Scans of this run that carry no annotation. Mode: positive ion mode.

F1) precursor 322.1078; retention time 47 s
mz[322.107]=100.0
mz[257.818]=19.8
mz[222.018]=27.4
mz[220.042]=32.7
mz[209.982]=23.3
mz[208.033]=25.4
mz[207.033]=61.4
mz[205.013]=28.3
mz[203.019]=23.6
mz[189.021]=46.9
mz[148.991]=33.3
mz[147.987]=19.2
mz[130.978]=33.0
mz[88.969]=19.8

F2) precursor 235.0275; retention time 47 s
mz[235.026]=27.9
mz[219.059]=46.7
mz[213.041]=22.1
mz[208.002]=58.4
mz[207.029]=100.0
mz[191.058]=22.5
mz[189.992]=25.2
mz[189.043]=20.8
mz[173.052]=25.5
mz[171.031]=22.8
mz[149.962]=25.5
mz[138.043]=19.1
mz[135.104]=24.8
mz[130.979]=31.2

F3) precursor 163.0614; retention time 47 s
mz[163.061]=58.3
mz[161.006]=29.2
mz[160.953]=20.8
mz[148.990]=28.1
mz[143.992]=4.2
mz[142.054]=36.5
mz[133.965]=17.2
mz[133.041]=99.5
mz[130.981]=100.0
mz[124.052]=10.4
mz[124.036]=20.8
mz[105.916]=7.3
mz[105.032]=18.2

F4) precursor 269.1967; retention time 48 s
mz[157.948]=2.4
mz[154.070]=2.2
mz[136.105]=14.7
mz[135.102]=100.0
mz[118.068]=2.5
mz[117.091]=34.4
mz[107.910]=2.6
mz[77.061]=3.1

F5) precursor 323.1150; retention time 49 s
mz[323.113]=81.9
mz[278.082]=27.9
mz[258.093]=25.2
mz[220.035]=40.7
mz[211.211]=36.3
mz[209.038]=29.7
mz[207.033]=100.0
mz[206.022]=38.5
mz[205.040]=26.6
mz[190.022]=48.7
mz[189.020]=47.3
mz[167.000]=50.5
mz[148.988]=50.9
mz[130.976]=45.2

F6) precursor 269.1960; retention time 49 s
mz[136.106]=10.2
mz[135.102]=100.0
mz[134.915]=3.6
mz[117.091]=42.0
mz[77.061]=2.7

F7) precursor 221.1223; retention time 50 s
mz[193.050]=3.5
mz[175.092]=3.1
mz[165.053]=3.1
mz[155.079]=5.9
mz[154.075]=100.0
mz[135.062]=3.9
mz[134.058]=7.2
mz[125.055]=9.9
mz[125.037]=3.0
mz[116.048]=3.7
mz[116.007]=3.0
mz[115.039]=3.4
mz[105.038]=10.3
mz[96.033]=9.8

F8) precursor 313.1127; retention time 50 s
mz[313.111]=100.0
mz[294.157]=12.0
mz[256.078]=8.7
mz[255.069]=14.5
mz[215.048]=19.6
mz[213.051]=9.2
mz[197.032]=10.0
mz[196.034]=9.2
mz[191.022]=9.1
mz[178.048]=12.3
mz[156.997]=12.3
mz[154.986]=9.5
mz[142.984]=8.5
mz[99.962]=10.4

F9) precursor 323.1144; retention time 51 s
mz[323.113]=71.5
mz[224.034]=36.2
mz[207.029]=100.0
mz[206.025]=27.2
mz[205.011]=49.6
mz[189.023]=37.1
mz[158.003]=28.5
mz[148.990]=62.1
mz[146.075]=30.2
mz[144.972]=35.4
mz[130.978]=44.4
mz[129.968]=28.5
mz[120.875]=31.0
mz[117.093]=29.3

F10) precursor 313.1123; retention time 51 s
mz[313.112]=100.0
mz[293.149]=83.8
mz[256.075]=23.5
mz[255.242]=20.9
mz[255.077]=24.4
mz[215.043]=61.3
mz[213.041]=19.4
mz[197.035]=51.4
mz[179.018]=33.6
mz[178.040]=20.6
mz[156.997]=24.4
mz[152.996]=18.4
mz[142.977]=31.4
mz[116.964]=19.7

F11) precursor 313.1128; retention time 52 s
mz[313.111]=100.0
mz[311.113]=28.7
mz[293.150]=28.7
mz[256.067]=20.3
mz[255.071]=28.7
mz[215.039]=42.2
mz[214.039]=23.2
mz[198.032]=13.5
mz[197.029]=43.8
mz[179.071]=13.5
mz[179.020]=13.5
mz[178.080]=14.6
mz[178.022]=12.7
mz[154.989]=12.5

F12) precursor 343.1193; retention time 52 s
mz[343.120]=51.0
mz[326.118]=29.0
mz[307.142]=100.0
mz[305.134]=29.7
mz[264.158]=38.6
mz[252.050]=33.8
mz[229.088]=45.5
mz[229.037]=33.1
mz[211.021]=38.6
mz[209.075]=32.4
mz[191.058]=87.6
mz[174.149]=35.2
mz[174.039]=53.8
mz[133.020]=71.0

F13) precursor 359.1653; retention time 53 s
mz[323.112]=8.6
mz[245.009]=8.7
mz[225.071]=9.6
mz[225.000]=25.2
mz[209.032]=8.7
mz[208.036]=9.6
mz[203.082]=8.6
mz[177.028]=9.2
mz[173.963]=9.2
mz[158.089]=22.0
mz[157.083]=100.0
mz[130.979]=16.5
mz[105.032]=9.7
mz[90.086]=10.6

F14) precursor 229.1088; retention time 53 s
mz[209.038]=21.0
mz[207.030]=34.2
mz[169.050]=15.1
mz[164.063]=16.7
mz[163.060]=36.9
mz[162.061]=100.0
mz[161.059]=17.5
mz[151.042]=17.5
mz[148.988]=23.1
mz[133.039]=17.2
mz[131.888]=14.1
mz[130.979]=13.3
mz[112.968]=15.6
mz[95.088]=21.0

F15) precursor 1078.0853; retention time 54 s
mz[948.843]=8.4
mz[944.946]=11.1
mz[943.993]=8.4
mz[734.842]=12.9
mz[632.316]=11.3
mz[597.122]=8.7
mz[559.140]=10.0
mz[510.992]=8.0
mz[427.882]=11.1
mz[159.087]=13.5
mz[158.088]=18.2
mz[157.963]=8.4
mz[157.085]=100.0
mz[125.954]=7.6

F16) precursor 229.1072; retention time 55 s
mz[207.033]=35.9
mz[196.117]=26.7
mz[189.021]=27.0
mz[187.024]=27.4
mz[164.068]=26.3
mz[163.945]=23.7
mz[163.062]=25.9
mz[162.062]=100.0
mz[151.041]=36.3
mz[148.992]=62.6
mz[142.047]=24.4
mz[141.049]=25.6
mz[133.040]=58.5
mz[93.075]=24.1

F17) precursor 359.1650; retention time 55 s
mz[267.181]=16.3
mz[241.063]=16.0
mz[232.083]=18.7
mz[228.210]=17.0
mz[227.077]=15.6
mz[226.158]=15.3
mz[225.075]=19.0
mz[224.996]=59.9
mz[207.030]=15.6
mz[179.020]=20.1
mz[168.954]=17.0
mz[164.078]=20.4
mz[158.092]=46.9
mz[157.083]=100.0

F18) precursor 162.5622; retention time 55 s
mz[148.991]=69.4
mz[140.980]=34.0
mz[139.981]=24.3
mz[134.940]=13.2
mz[133.040]=36.8
mz[131.175]=10.4
mz[131.022]=18.8
mz[130.980]=100.0
mz[124.036]=38.9
mz[112.972]=35.4
mz[106.041]=50.7
mz[105.044]=50.0

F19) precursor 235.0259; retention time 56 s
mz[235.030]=98.2
mz[219.051]=48.2
mz[207.034]=100.0
mz[205.018]=52.7
mz[191.054]=88.2
mz[189.016]=49.1
mz[188.126]=47.3
mz[187.006]=71.8
mz[178.066]=45.5
mz[177.070]=69.1
mz[171.028]=46.4
mz[148.988]=73.6
mz[130.980]=50.0
mz[112.993]=53.6

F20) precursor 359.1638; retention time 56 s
mz[323.134]=12.7
mz[307.148]=9.7
mz[243.061]=10.2
mz[232.080]=10.2
mz[226.993]=11.5
mz[225.088]=12.0
mz[225.002]=10.2
mz[189.022]=11.5
mz[163.078]=8.8
mz[159.094]=10.1
mz[158.084]=17.6
mz[157.083]=100.0
mz[148.984]=8.4
mz[99.117]=10.4

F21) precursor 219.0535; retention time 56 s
mz[219.054]=4.5
mz[209.074]=13.4
mz[202.179]=4.6
mz[191.059]=9.9
mz[156.015]=5.0
mz[154.075]=100.0
mz[145.074]=4.3
mz[134.061]=8.1
mz[125.056]=4.8
mz[114.045]=5.2
mz[105.037]=11.2
mz[103.075]=4.8
mz[98.995]=4.9
mz[96.030]=19.3

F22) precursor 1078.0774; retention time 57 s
mz[943.970]=7.8
mz[922.004]=6.1
mz[849.789]=10.7
mz[834.880]=6.8
mz[823.625]=9.0
mz[759.950]=5.5
mz[611.248]=9.5
mz[443.672]=8.1
mz[159.082]=7.6
mz[158.091]=10.2
mz[157.110]=10.6
mz[157.084]=100.0
mz[156.915]=14.7
mz[155.018]=7.8

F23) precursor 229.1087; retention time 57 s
mz[209.070]=11.9
mz[207.032]=17.8
mz[191.025]=9.8
mz[163.060]=24.1
mz[162.061]=100.0
mz[161.063]=16.6
mz[154.077]=12.5
mz[151.038]=10.2
mz[133.040]=10.2
mz[130.982]=9.4
mz[123.037]=9.6
mz[105.032]=12.5
mz[94.063]=10.3
mz[81.072]=11.9

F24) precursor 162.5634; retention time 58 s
mz[160.983]=13.8
mz[160.955]=16.7
mz[150.995]=11.6
mz[148.987]=26.0
mz[145.067]=15.5
mz[142.042]=10.4
mz[138.831]=17.8
mz[134.043]=16.7
mz[133.040]=100.0
mz[132.874]=16.4
mz[130.977]=38.1
mz[114.950]=22.9
mz[92.965]=14.7
mz[92.948]=17.5

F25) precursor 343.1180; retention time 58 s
mz[341.275]=42.4
mz[308.147]=44.8
mz[307.147]=41.6
mz[227.038]=69.6
mz[211.025]=41.6
mz[209.070]=42.4
mz[209.025]=83.2
mz[207.051]=48.0
mz[191.061]=85.6
mz[163.073]=100.0
mz[157.082]=41.6
mz[155.078]=45.6
mz[128.065]=36.8
mz[112.989]=36.8

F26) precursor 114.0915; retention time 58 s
mz[114.566]=22.2
mz[114.091]=100.0

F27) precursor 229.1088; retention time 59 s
mz[209.127]=11.0
mz[207.029]=18.0
mz[205.013]=9.8
mz[187.002]=10.7
mz[183.008]=11.0
mz[164.062]=10.4
mz[163.061]=19.7
mz[162.062]=100.0
mz[161.062]=24.7
mz[151.038]=19.1
mz[142.970]=9.9
mz[133.038]=35.3
mz[124.034]=9.9
mz[89.062]=9.2

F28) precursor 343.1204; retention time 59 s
mz[343.122]=60.4
mz[341.283]=35.1
mz[308.142]=56.9
mz[307.146]=100.0
mz[257.088]=25.9
mz[229.030]=46.6
mz[227.034]=26.4
mz[209.188]=46.6
mz[209.070]=31.6
mz[193.050]=34.5
mz[191.059]=43.7
mz[157.808]=40.2
mz[157.092]=31.6
mz[105.034]=32.8

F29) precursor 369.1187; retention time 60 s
mz[324.129]=46.9
mz[323.163]=43.5
mz[323.113]=100.0
mz[321.118]=36.7
mz[254.053]=36.7
mz[236.049]=32.6
mz[235.028]=67.3
mz[207.033]=95.2
mz[205.011]=35.4
mz[189.019]=74.2
mz[154.077]=42.2
mz[148.990]=31.3
mz[115.005]=32.0
mz[99.042]=37.4

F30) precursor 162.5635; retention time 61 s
mz[148.991]=100.0
mz[142.045]=50.9
mz[133.039]=78.5
mz[130.981]=37.1
mz[127.988]=54.3
mz[125.997]=43.1
mz[109.105]=31.0
mz[106.939]=5.2

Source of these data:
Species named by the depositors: Homo sapiens
Acquired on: maXis
Method: UPLC-Q-TOF maXis positive mode
Material: personal beauty product
Dataset: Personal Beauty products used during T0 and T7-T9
